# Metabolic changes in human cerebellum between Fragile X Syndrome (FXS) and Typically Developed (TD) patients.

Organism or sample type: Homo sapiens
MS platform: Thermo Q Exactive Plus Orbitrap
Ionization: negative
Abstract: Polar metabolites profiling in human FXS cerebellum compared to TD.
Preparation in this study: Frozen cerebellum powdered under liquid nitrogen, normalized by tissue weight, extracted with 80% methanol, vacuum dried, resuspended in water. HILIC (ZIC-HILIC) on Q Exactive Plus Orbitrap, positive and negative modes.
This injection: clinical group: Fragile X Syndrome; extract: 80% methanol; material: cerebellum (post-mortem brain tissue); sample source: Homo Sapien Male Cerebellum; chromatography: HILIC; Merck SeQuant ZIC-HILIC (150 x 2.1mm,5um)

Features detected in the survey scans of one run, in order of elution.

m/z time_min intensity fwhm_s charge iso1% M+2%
150.001 13.24 1.9e4 35 - - -
118.008 13.26 2.3e4 7 - - -
196.903 13.28 2.1e4 15 - - -
184.967 13.28 2.0e4 6 - - -
125.060 13.28 1.8e4 22 - - -
136.051 13.31 1.9e5 9 - - -
134.035 13.31 1.4e5 9 - - -
118.926 13.31 1.3e5 22 - - -
107.024 13.31 1.1e5 9 - - -
124.051 13.31 1.0e5 9 - - -
125.035 13.31 6.3e4 25 - - -
93.008 13.31 5.2e4 7 - - -
201.078 13.31 3.9e4 7 - - -
116.024 13.31 3.8e4 6 - - -
228.089 13.31 3.6e4 6 - - -
179.057 13.31 3.6e4 6 - - -
109.076 13.31 3.4e4 154 - - -
138.030 13.31 3.4e4 10 - - -
158.046 13.31 2.8e4 6 - - -
238.109 13.31 2.7e4 3 - - -
204.089 13.31 2.1e4 7 - - -
220.101 13.31 2.1e4 7 - - -
98.023 13.33 1.4e5 96 - - -
149.046 13.33 7.3e4 9 - - -
110.035 13.33 6.7e4 9 - - -
108.019 13.33 6.6e4 9 - - -
138.066 13.33 5.3e4 9 - - -
216.089 13.33 4.9e4 9 - - -
152.046 13.33 4.9e4 9 - - -
146.071 13.33 4.1e4 9 - - -
213.089 13.33 2.8e4 6 - - -
196.062 13.33 2.7e4 6 - - -
126.030 13.33 2.3e4 6 - - -
110.043 13.33 2.3e4 23 - - -
178.061 13.33 2.1e4 9 - - -
127.014 13.33 2.1e4 12 - - -
133.065 13.33 1.9e4 19 - - -
122.032 13.33 1.9e4 19 - - -
111.044 13.36 2.7e4 78 - - -
200.173 13.36 2.5e4 23 - - -
137.940 13.36 2.2e4 22 - - -
90.026 13.36 2.0e4 13 - - -
116.931 13.38 2.6e4 13 - - -
216.869 13.41 4.8e4 299 - - -
97.028 13.41 3.8e4 12 - - -
183.967 13.41 3.6e4 121 - - -
182.931 13.41 2.7e4 30 - - -
220.887 13.41 2.5e4 21 - - -
172.105 13.43 3.0e4 81 - - -
192.854 13.43 2.6e4 16 - - -
164.954 13.43 2.3e4 15 - - -
129.055 13.45 1.5e5 12 - - -
230.851 13.45 3.2e4 134 - - -
147.027 13.45 2.3e4 25 - - -
220.178 13.45 2.0e4 23 - - -
184.062 13.48 4.2e4 7 - - -
134.071 13.48 3.8e4 13 - - -
182.988 13.48 3.0e4 68 - - -
182.864 13.48 2.9e4 41 - - -
230.105 13.48 2.6e4 3 - - -
99.008 13.48 2.5e4 55 - - -
207.139 13.48 2.4e4 6 - - -
118.008 13.48 2.0e4 17 - - -
237.090 13.48 2.0e4 4 - - -
258.857 13.50 2.1e4 29 - - -
119.060 13.50 1.8e4 6 - - -
134.894 13.53 1.6e5 10 - - -
131.035 13.53 1.5e5 7 - - -
194.876 13.53 3.3e4 202 - - -
138.030 13.53 2.7e4 12 - - -
193.072 13.53 2.7e4 7 - - -
183.102 13.53 2.1e4 55 - - -
155.045 13.53 1.9e4 6 - - -
91.029 13.55 1.5e5 19 - - -
149.046 13.55 7.3e4 16 - - -
119.024 13.55 4.2e4 15 - - -
100.003 13.55 3.1e4 15 - - -
178.061 13.55 2.9e4 12 - - -
241.084 13.55 2.4e4 6 - - -
220.101 13.55 2.1e4 13 - - -
257.116 13.55 1.8e4 4 - - -
143.070 13.57 1.4e5 237 - - -
187.133 13.57 2.2e4 23 - - -
141.055 13.57 2.0e4 12 - - -
183.967 13.60 3.2e4 15 - - -
174.915 13.62 3.3e4 12 - - -
122.032 13.62 2.6e4 28 - - -
184.967 13.62 2.6e4 42 - - -
180.957 13.62 2.4e4 57 - - -
96.959 13.62 2.4e4 15 - - -
220.179 13.62 2.1e4 7 - - -
203.093 13.62 1.9e4 9 - - -
166.858 13.65 4.0e4 71 - - -
158.943 13.65 3.2e4 112 - - -
191.019 13.65 1.9e4 13 - - -
134.894 13.67 1.5e5 13 - - -
162.959 13.67 7.7e4 68 - - -
109.040 13.70 1.3e5 6 - - -
116.932 13.70 2.7e4 15 - - -
107.049 13.70 2.2e4 25 - - -
183.138 13.70 1.8e4 6 - - -
87.044 13.72 1.3e5 154 - - -
213.149 13.72 2.6e4 10 - - -
118.950 13.72 2.0e4 15 - - -
93.016 13.72 2.0e4 7 - - -
136.051 13.74 1.5e5 7 - - -
108.038 13.74 2.5e4 13 - - -
176.046 13.74 2.3e4 7 - - -
156.066 13.74 1.8e4 12 - - -
127.050 13.77 3.4e4 15 - - -
151.050 13.77 3.2e4 33 - - -
151.062 13.77 3.0e4 7 - - -
176.057 13.77 2.0e4 7 - - -
163.062 13.79 1.7e5 16 - - -
98.023 13.79 1.7e5 29 - - -
91.029 13.79 1.6e5 7 - - -
134.035 13.79 1.6e5 10 - - -
121.051 13.79 1.4e5 10 - - -
92.024 13.79 1.3e5 16 - - -
175.062 13.79 1.2e5 10 - - -
121.040 13.79 1.2e5 105 - - -
159.067 13.79 1.2e5 10 - - -
124.051 13.79 1.2e5 9 - - -
107.024 13.79 1.1e5 10 - - -
110.035 13.79 9.8e4 9 - - -
82.029 13.79 9.5e4 15 - - -
108.019 13.79 8.5e4 9 - - -
125.035 13.79 8.2e4 9 - - -
81.044 13.79 8.1e4 30 - - -
137.035 13.79 7.7e4 45 - - -
177.077 13.79 7.6e4 10 - - -
138.066 13.79 5.7e4 16 - - -
216.089 13.79 5.3e4 16 - - -
178.061 13.79 5.1e4 7 - - -
152.046 13.79 4.9e4 23 - - -
164.046 13.79 4.7e4 10 - - -
140.046 13.79 4.7e4 10 - - -
94.003 13.79 4.5e4 6 - - -
150.030 13.79 4.3e4 13 - - -
160.062 13.79 4.2e4 15 - - -
188.057 13.79 4.0e4 9 - - -
210.078 13.79 3.5e4 10 - - -
203.057 13.79 3.1e4 7 - - -
137.046 13.79 3.1e4 15 - - -
108.056 13.79 3.1e4 13 - - -
138.030 13.79 3.1e4 13 - - -
204.089 13.79 3.0e4 7 - - -
193.072 13.79 2.9e4 7 - - -
196.062 13.79 2.6e4 7 - - -
154.061 13.79 2.6e4 13 - - -
135.019 13.79 2.6e4 7 - - -
98.035 13.79 2.5e4 6 - - -
147.030 13.79 2.4e4 7 - - -
104.024 13.79 2.3e4 7 - - -
164.082 13.79 2.2e4 13 - - -
96.055 13.79 2.2e4 7 - - -
142.040 13.79 2.2e4 7 - - -
200.173 13.79 2.1e4 16 - - -
125.060 13.79 2.1e4 7 - - -
180.077 13.79 1.9e4 7 - - -
228.089 13.80 4.2e4 6 - - -
131.035 13.82 1.8e5 10 - - -
157.051 13.82 1.4e5 10 - - -
120.056 13.82 1.2e5 51 - - -
150.066 13.82 1.1e5 45 - - -
171.067 13.82 1.1e5 10 - - -
130.040 13.82 1.1e5 10 - - -
133.051 13.82 1.1e5 16 - - -
189.078 13.82 1.0e5 10 - - -
118.040 13.82 9.5e4 12 - - -
105.045 13.82 9.4e4 28 - - -
186.078 13.82 9.2e4 16 - - -
162.066 13.82 8.8e4 10 - - -
147.067 13.82 8.4e4 9 - - -
187.062 13.82 8.0e4 10 - - -
149.046 13.82 7.9e4 9 - - -
172.062 13.82 7.5e4 10 - - -
173.046 13.82 6.0e4 9 - - -
146.035 13.82 5.8e4 10 - - -
198.078 13.82 5.7e4 12 - - -
144.056 13.82 5.5e4 10 - - -
190.073 13.82 5.4e4 10 - - -
146.071 13.82 4.7e4 10 - - -
133.040 13.82 4.3e4 10 - - -
184.062 13.82 4.2e4 10 - - -
116.024 13.82 4.0e4 9 - - -
134.071 13.82 3.8e4 10 - - -
139.050 13.82 3.8e4 33 - - -
158.046 13.82 3.8e4 9 - - -
205.073 13.82 3.7e4 13 - - -
123.019 13.82 3.6e4 19 - - -
225.089 13.82 3.5e4 11 - - -
179.057 13.82 3.5e4 7 - - -
135.030 13.82 3.4e4 9 - - -
200.057 13.82 3.4e4 9 - - -
212.094 13.82 3.3e4 10 - - -
191.057 13.82 3.3e4 19 - - -
200.094 13.82 3.3e4 13 - - -
191.093 13.82 3.2e4 6 - - -
230.105 13.82 3.2e4 6 - - -
183.067 13.82 3.1e4 10 - - -
162.077 13.82 3.0e4 9 - - -
174.078 13.82 2.8e4 15 - - -
226.073 13.82 2.7e4 7 - - -
165.077 13.82 2.5e4 15 - - -
119.060 13.82 2.5e4 7 - - -
203.093 13.82 2.4e4 9 - - -
120.019 13.82 2.4e4 7 - - -
224.094 13.82 2.1e4 6 - - -
242.105 13.82 2.1e4 6 - - -
199.062 13.82 2.1e4 7 - - -
158.035 13.82 2.0e4 7 - - -
240.089 13.82 1.9e4 6 - - -
185.046 13.82 1.9e4 7 - - -
227.105 13.82 1.8e4 4 - - -
170.081 13.82 1.8e4 13 - - -
232.084 13.82 2.3e4 16 - - -
239.105 13.84 1.9e4 12 - - -
220.178 13.87 2.2e4 10 - - -
170.996 13.87 2.0e4 12 - - -
118.926 13.89 1.2e5 33 - - -
144.066 13.89 2.4e4 9 - - -
116.931 13.89 2.3e4 6 - - -
186.114 13.89 2.1e4 7 - - -
91.029 13.91 1.3e5 4 - - -
131.035 13.91 1.2e5 9 - - -
74.992 13.91 4.0e4 80 - - -
110.043 13.91 2.8e4 16 - - -
203.057 13.91 2.5e4 6 - - -
155.070 13.91 2.2e4 25 - - -
115.920 13.91 2.1e4 17 - - -
229.084 13.91 2.1e4 4 - - -
237.089 13.91 1.9e4 4 - - -
116.930 13.94 4.9e4 7 - - -
96.959 13.94 2.3e4 26 - - -
129.055 13.96 1.6e5 26 - - -
174.915 13.96 2.5e4 17 - - -
72.008 13.96 2.3e4 29 - - -
172.142 13.99 2.8e4 54 - - -
168.910 13.99 2.1e4 6 - - -
118.950 13.99 1.9e4 12 - - -
120.065 14.01 9.2e4 116 - - -
116.923 14.01 2.4e4 15 - - -
204.089 14.03 3.0e4 9 - - -
140.965 14.03 2.8e4 45 - - -
131.035 14.06 1.5e5 9 - - -
160.051 14.06 6.7e4 19 - - -
216.089 14.06 4.6e4 12 - - -
214.073 14.06 4.3e4 10 - - -
184.062 14.06 4.2e4 12 - - -
135.055 14.06 3.5e4 20 - - -
174.067 14.06 3.5e4 12 - - -
212.094 14.06 3.2e4 12 - - -
150.030 14.06 3.2e4 10 - - -
210.078 14.06 3.1e4 10 - - -
96.055 14.06 3.1e4 6 - - -
177.041 14.06 3.0e4 6 - - -
196.062 14.06 2.9e4 12 - - -
243.100 14.06 2.9e4 3 - - -
164.082 14.06 2.6e4 6 - - -
120.019 14.06 2.4e4 12 - - -
255.100 14.06 2.4e4 9 - - -
124.039 14.06 2.1e4 25 - - -
230.105 14.06 1.9e4 19 - - -
229.084 14.06 1.8e4 15 - - -
136.051 14.08 1.6e5 6 - - -
108.019 14.08 7.9e4 10 - - -
146.035 14.08 5.1e4 10 - - -
93.008 14.08 5.0e4 10 - - -
152.046 14.08 4.6e4 9 - - -
193.072 14.08 3.1e4 6 - - -
174.078 14.08 2.8e4 9 - - -
116.931 14.08 2.7e4 6 - - -
176.057 14.08 2.5e4 6 - - -
191.093 14.08 2.3e4 16 - - -
123.019 14.08 2.2e4 9 - - -
132.019 14.08 2.0e4 6 - - -
98.023 14.11 1.4e5 35 - - -
119.024 14.11 6.6e4 9 - - -
160.062 14.11 5.0e4 9 - - -
158.046 14.11 4.0e4 9 - - -
138.030 14.11 3.5e4 17 - - -
205.073 14.11 3.2e4 12 - - -
108.038 14.11 2.6e4 6 - - -
200.057 14.11 2.6e4 9 - - -
159.030 14.11 2.2e4 9 - - -
165.077 14.11 2.0e4 9 - - -
94.992 14.13 1.6e5 116 - - -
136.918 14.13 5.8e4 68 - - -
213.089 14.13 3.1e4 9 - - -
226.073 14.13 1.9e4 13 - - -
115.050 14.16 3.4e4 68 - - -
116.071 14.16 3.4e4 137 - - -
134.894 14.18 1.6e5 25 - - -
174.915 14.18 2.5e4 9 - - -
135.894 14.18 1.9e4 19 - - -
116.923 14.20 2.5e4 6 - - -
170.081 14.20 1.9e4 10 - - -
116.932 14.23 2.5e4 10 - - -
207.139 14.23 1.8e4 9 - - -
129.055 14.28 1.6e5 33 - - -
116.923 14.28 2.7e4 7 - - -
137.940 14.28 2.0e4 9 - - -
168.910 14.30 2.2e4 13 - - -
116.034 14.30 1.8e4 12 - - -
134.035 14.33 1.8e5 7 - - -
136.051 14.33 1.7e5 10 - - -
131.035 14.33 1.5e5 7 - - -
91.029 14.33 1.4e5 9 - - -
157.051 14.33 1.1e5 7 - - -
150.066 14.33 1.1e5 13 - - -
166.061 14.33 6.2e4 7 - - -
144.056 14.33 5.6e4 7 - - -
119.024 14.33 5.3e4 9 - - -
150.030 14.33 4.5e4 4 - - -
178.062 14.33 4.5e4 6 - - -
133.040 14.33 4.5e4 23 - - -
191.057 14.33 4.2e4 4 - - -
210.078 14.33 4.1e4 6 - - -
228.089 14.33 3.9e4 4 - - -
214.072 14.33 3.8e4 4 - - -
193.072 14.33 3.6e4 6 - - -
151.050 14.33 3.6e4 7 - - -
179.057 14.33 3.6e4 4 - - -
213.089 14.33 3.5e4 6 - - -
135.055 14.33 3.3e4 9 - - -
183.067 14.33 3.3e4 7 - - -
158.046 14.33 3.2e4 12 - - -
243.100 14.33 3.2e4 3 - - -
161.082 14.33 3.1e4 7 - - -
108.056 14.33 2.9e4 7 - - -
164.082 14.33 2.6e4 10 - - -
220.084 14.33 2.5e4 3 - - -
152.071 14.33 2.3e4 10 - - -
226.073 14.33 2.3e4 4 - - -
132.920 14.33 2.1e4 10 - - -
110.043 14.33 2.0e4 9 - - -
127.014 14.33 2.0e4 15 - - -
241.084 14.33 1.9e4 7 - - -
242.105 14.33 1.9e4 6 - - -
255.100 14.33 1.9e4 4 - - -
250.037 14.33 1.9e4 9 - - -
212.094 14.35 1.9e4 9 - - -
218.864 14.37 1.9e4 13 - - -
142.050 14.40 1.9e4 15 - - -
97.028 14.42 3.2e4 17 - - -
184.967 14.42 2.4e4 23 - - -
116.932 14.42 2.1e4 9 - - -
172.142 14.42 2.1e4 16 - - -
131.035 14.47 7.4e4 6 - - -
164.082 14.47 1.9e4 6 - - -
74.989 14.47 1.8e4 12 - - -
90.026 14.47 1.8e4 12 - - -
100.003 14.49 3.2e4 29 - - -
111.008 14.49 1.8e4 7 - - -
184.062 14.52 2.4e4 7 - - -
182.864 14.52 2.1e4 26 - - -
186.114 14.52 2.0e4 15 - - -
110.999 14.52 1.9e4 12 - - -
72.008 14.54 3.1e4 44 - - -
201.113 14.54 2.3e4 28 - - -
192.854 14.54 1.9e4 17 - - -
87.019 14.57 2.0e4 9 - - -
127.014 14.57 1.8e4 12 - - -
131.035 14.59 6.7e4 4 - - -
188.939 14.59 3.5e4 138 - - -
116.024 14.59 2.4e4 7 - - -
127.039 14.59 2.4e4 42 - - -
108.056 14.59 2.3e4 6 - - -
191.057 14.59 2.1e4 12 - - -
96.055 14.59 2.0e4 13 - - -
87.044 14.62 1.3e5 33 - - -
91.029 14.62 1.1e5 17 - - -
146.035 14.62 3.5e4 10 - - -
178.061 14.62 2.9e4 13 - - -
151.050 14.62 2.2e4 13 - - -
137.940 14.62 2.1e4 22 - - -
226.073 14.62 1.8e4 12 - - -
135.894 14.64 2.3e4 20 - - -
134.894 14.66 1.6e5 13 - - -
101.060 14.66 1.5e5 126 - - -
169.086 14.66 3.7e4 41 - - -
151.039 14.66 2.2e4 12 - - -
192.911 14.66 1.9e4 29 - - -
133.059 14.66 1.8e4 12 - - -
116.923 14.69 2.2e4 10 - - -
99.044 14.71 2.2e4 35 - - -
150.001 14.71 2.0e4 9 - - -
138.019 14.74 2.1e4 28 - - -
187.133 14.74 2.0e4 23 - - -
97.028 14.76 3.5e4 9 - - -
131.035 14.79 1.6e5 6 - - -
121.040 14.79 1.5e5 9 - - -
136.051 14.79 1.4e5 9 - - -
201.078 14.79 5.4e4 7 - - -
210.078 14.79 4.9e4 4 - - -
228.089 14.79 4.3e4 3 - - -
200.094 14.79 3.2e4 4 - - -
134.071 14.79 3.0e4 20 - - -
255.100 14.79 2.4e4 4 - - -
